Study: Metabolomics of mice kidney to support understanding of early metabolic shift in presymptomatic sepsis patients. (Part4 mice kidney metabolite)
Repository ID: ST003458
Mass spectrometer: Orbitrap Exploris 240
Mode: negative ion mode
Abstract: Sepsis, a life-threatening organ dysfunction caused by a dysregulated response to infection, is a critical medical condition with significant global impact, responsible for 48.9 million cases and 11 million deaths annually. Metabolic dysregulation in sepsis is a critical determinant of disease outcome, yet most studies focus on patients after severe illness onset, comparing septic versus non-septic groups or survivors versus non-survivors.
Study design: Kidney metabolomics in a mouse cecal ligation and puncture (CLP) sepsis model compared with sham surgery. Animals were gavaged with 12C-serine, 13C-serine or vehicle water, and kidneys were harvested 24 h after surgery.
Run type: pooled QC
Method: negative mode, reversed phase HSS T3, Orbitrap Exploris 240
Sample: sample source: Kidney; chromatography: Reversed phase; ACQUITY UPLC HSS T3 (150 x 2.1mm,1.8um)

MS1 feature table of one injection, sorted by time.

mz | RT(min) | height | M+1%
183.848 | 8.37 | 1.6e5 | -
149.887 | 8.37 | 1.1e5 | -
187.861 | 8.37 | 6.9e4 | -
676.797 | 8.37 | 6.7e4 | -
476.830 | 8.38 | 5.7e4 | -
328.904 | 8.40 | 9.4e4 | -
592.836 | 8.40 | 6.8e4 | -
343.260 | 8.41 | 2.7e5 | 18
219.951 | 8.41 | 9.7e4 | -
328.213 | 8.42 | 1.8e5 | -
174.908 | 8.42 | 7.7e4 | -
670.779 | 8.42 | 5.4e4 | -
286.051 | 8.43 | 1.2e5 | -
524.849 | 8.43 | 1.0e5 | -
602.792 | 8.43 | 7.0e4 | -
123.902 | 8.44 | 1.9e5 | -
122.894 | 8.44 | 8.9e4 | -
349.836 | 8.44 | 7.8e4 | -
219.863 | 8.45 | 1.6e5 | -
114.918 | 8.45 | 1.0e5 | -
514.893 | 8.45 | 6.4e4 | -
601.762 | 8.45 | 5.7e4 | -
226.892 | 8.46 | 1.9e5 | -
191.860 | 8.46 | 8.0e4 | -
299.234 | 8.46 | 7.9e4 | -
237.873 | 8.46 | 6.9e4 | -
458.001 | 8.46 | 5.4e4 | -
205.014 | 8.46 | 5.4e4 | -
239.067 | 8.48 | 3.6e5 | -
173.909 | 8.48 | 9.1e4 | -
456.861 | 8.49 | 1.3e5 | -
233.861 | 8.49 | 9.6e4 | -
197.890 | 8.49 | 7.7e4 | -
362.941 | 8.49 | 5.4e4 | -
238.875 | 8.50 | 3.2e5 | -
248.904 | 8.50 | 2.6e5 | -
333.135 | 8.50 | 2.1e5 | -
350.125 | 8.50 | 1.7e5 | -
401.123 | 8.50 | 1.2e5 | -
289.934 | 8.51 | 2.2e5 | -
133.907 | 8.51 | 1.6e5 | -
303.913 | 8.51 | 1.2e5 | -
147.947 | 8.51 | 8.8e4 | -
397.138 | 8.51 | 7.2e4 | -
375.843 | 8.51 | 5.9e4 | -
186.904 | 8.52 | 2.4e5 | -
279.905 | 8.52 | 2.1e5 | -
230.843 | 8.52 | 1.3e5 | -
121.905 | 8.52 | 1.3e5 | -
238.937 | 8.52 | 1.2e5 | -
216.864 | 8.52 | 1.1e5 | -
131.952 | 8.52 | 7.9e4 | -
259.872 | 8.52 | 7.8e4 | -
127.942 | 8.52 | 7.3e4 | -
228.908 | 8.52 | 7.2e4 | -
174.951 | 8.52 | 6.1e4 | -
176.875 | 8.52 | 5.9e4 | -
213.915 | 8.53 | 3.8e5 | -
158.908 | 8.53 | 1.9e5 | -
252.916 | 8.53 | 1.6e5 | -
219.845 | 8.53 | 5.5e4 | -
169.925 | 8.54 | 2.2e5 | -
365.140 | 8.54 | 1.6e5 | -
213.873 | 8.54 | 8.8e4 | -
462.889 | 8.54 | 6.2e4 | -
511.792 | 8.54 | 5.7e4 | -
243.890 | 8.55 | 1.8e5 | -
178.978 | 8.55 | 1.3e5 | -
240.872 | 8.55 | 1.2e5 | -
476.776 | 8.55 | 1.1e5 | -
236.929 | 8.55 | 1.0e5 | -
223.900 | 8.55 | 8.8e4 | -
125.899 | 8.55 | 8.3e4 | -
302.912 | 8.55 | 5.7e4 | -
525.808 | 8.55 | 5.6e4 | -
190.934 | 8.55 | 5.6e4 | -
172.909 | 8.55 | 5.5e4 | -
143.935 | 8.56 | 1.5e5 | -
123.878 | 8.56 | 1.1e5 | -
229.874 | 8.56 | 8.8e4 | -
159.897 | 8.57 | 1.3e5 | -
494.790 | 8.57 | 7.4e4 | -
209.923 | 8.57 | 5.9e4 | -
589.761 | 8.57 | 5.5e4 | -
205.840 | 8.59 | 3.9e5 | -
228.846 | 8.59 | 2.1e5 | -
161.850 | 8.59 | 1.4e5 | -
207.837 | 8.60 | 3.7e5 | -
214.867 | 8.60 | 1.7e5 | -
293.885 | 8.60 | 1.2e5 | -
371.901 | 8.60 | 1.1e5 | -
193.857 | 8.60 | 7.3e4 | -
235.858 | 8.60 | 6.5e4 | -
180.973 | 8.61 | 3.4e5 | -
439.888 | 8.61 | 7.6e4 | -
182.897 | 8.62 | 1.1e5 | -
233.155 | 8.62 | 7.1e4 | -
471.837 | 8.62 | 5.8e4 | -
253.919 | 8.63 | 1.4e5 | -
443.831 | 8.63 | 9.7e4 | -
508.874 | 8.63 | 5.7e4 | -
473.836 | 8.63 | 5.5e4 | -
158.979 | 8.64 | 1.1e5 | -
281.902 | 8.64 | 7.7e4 | -
136.902 | 8.64 | 6.1e4 | -
446.906 | 8.65 | 6.8e4 | -
165.844 | 8.65 | 5.8e4 | -
161.894 | 8.65 | 5.4e4 | -
340.854 | 8.66 | 9.0e4 | -
310.931 | 8.67 | 1.1e5 | -
176.909 | 8.68 | 1.0e5 | -
458.161 | 8.68 | 9.1e4 | -
448.132 | 8.68 | 8.0e4 | -
146.931 | 8.68 | 5.7e4 | -
200.859 | 8.70 | 2.9e5 | -
157.900 | 8.70 | 2.7e5 | -
313.239 | 8.70 | 2.2e5 | -
134.895 | 8.70 | 2.2e5 | 16
212.911 | 8.70 | 2.0e5 | -
163.897 | 8.70 | 1.9e5 | -
241.914 | 8.70 | 1.6e5 | -
209.834 | 8.70 | 1.3e5 | -
312.836 | 8.70 | 1.2e5 | -
184.856 | 8.70 | 1.0e5 | -
201.867 | 8.70 | 9.1e4 | -
219.951 | 8.70 | 9.0e4 | -
199.851 | 8.70 | 8.8e4 | -
165.894 | 8.70 | 7.1e4 | -
174.926 | 8.70 | 7.1e4 | -
142.929 | 8.70 | 6.6e4 | -
284.878 | 8.70 | 6.6e4 | -
283.856 | 8.70 | 5.7e4 | -
143.914 | 8.70 | 5.6e4 | -
197.924 | 8.70 | 5.6e4 | -
201.859 | 8.70 | 5.3e4 | -
242.887 | 8.71 | 9.3e4 | -
223.901 | 8.71 | 9.0e4 | -
656.715 | 8.71 | 7.3e4 | -
533.774 | 8.71 | 7.2e4 | -
203.886 | 8.72 | 2.7e5 | -
180.906 | 8.72 | 1.1e5 | -
247.902 | 8.72 | 8.8e4 | -
521.774 | 8.72 | 8.7e4 | -
792.689 | 8.72 | 8.0e4 | -
334.864 | 8.72 | 7.9e4 | -
170.910 | 8.72 | 6.7e4 | -
242.944 | 8.73 | 2.0e5 | -
129.867 | 8.73 | 1.6e5 | -
163.847 | 8.73 | 1.5e5 | -
91.912 | 8.73 | 1.4e5 | -
269.877 | 8.73 | 7.2e4 | -
271.929 | 8.73 | 6.8e4 | -
162.893 | 8.73 | 6.4e4 | -
159.869 | 8.73 | 5.2e4 | -
556.764 | 8.73 | 5.2e4 | -
150.877 | 8.74 | 1.4e5 | -
420.841 | 8.74 | 1.3e5 | -
245.887 | 8.74 | 6.4e4 | -
488.828 | 8.75 | 7.6e4 | -
192.993 | 8.76 | 2.8e5 | -
466.816 | 8.76 | 6.0e4 | -
465.787 | 8.76 | 5.7e4 | -
163.929 | 8.77 | 9.0e4 | -
385.163 | 8.77 | 7.9e4 | -
152.978 | 8.77 | 6.0e4 | -
86.947 | 8.77 | 5.8e4 | -
392.907 | 8.77 | 5.3e4 | -
175.942 | 8.78 | 8.0e4 | -
624.216 | 8.79 | 2.0e5 | -
626.226 | 8.79 | 1.8e5 | -
403.953 | 8.79 | 1.8e5 | -
255.929 | 8.79 | 1.8e5 | -
110.976 | 8.79 | 1.7e5 | -
527.276 | 8.79 | 1.7e5 | -
627.224 | 8.79 | 1.7e5 | -
620.222 | 8.79 | 1.6e5 | -
553.210 | 8.79 | 1.6e5 | -
188.942 | 8.79 | 1.4e5 | -
390.906 | 8.79 | 1.2e5 | -
659.162 | 8.79 | 1.1e5 | -
362.875 | 8.79 | 1.1e5 | -
217.952 | 8.79 | 1.0e5 | -
616.271 | 8.79 | 9.6e4 | -
703.166 | 8.79 | 8.8e4 | -
187.097 | 8.79 | 8.5e4 | -
569.305 | 8.79 | 8.4e4 | -
248.922 | 8.79 | 7.1e4 | -
615.195 | 8.79 | 6.5e4 | -
141.936 | 8.79 | 5.4e4 | -
496.284 | 8.80 | 3.9e5 | 19
456.304 | 8.80 | 3.8e5 | -
579.218 | 8.80 | 3.4e5 | 31
913.585 | 8.80 | 3.2e5 | 51
523.289 | 8.80 | 3.1e5 | 50
421.227 | 8.80 | 2.9e5 | 26
91.626 | 8.80 | 2.8e5 | -
737.497 | 8.80 | 2.8e5 | -
906.541 | 8.80 | 2.7e5 | -
822.612 | 8.80 | 2.5e5 | -
530.204 | 8.80 | 2.5e5 | 30
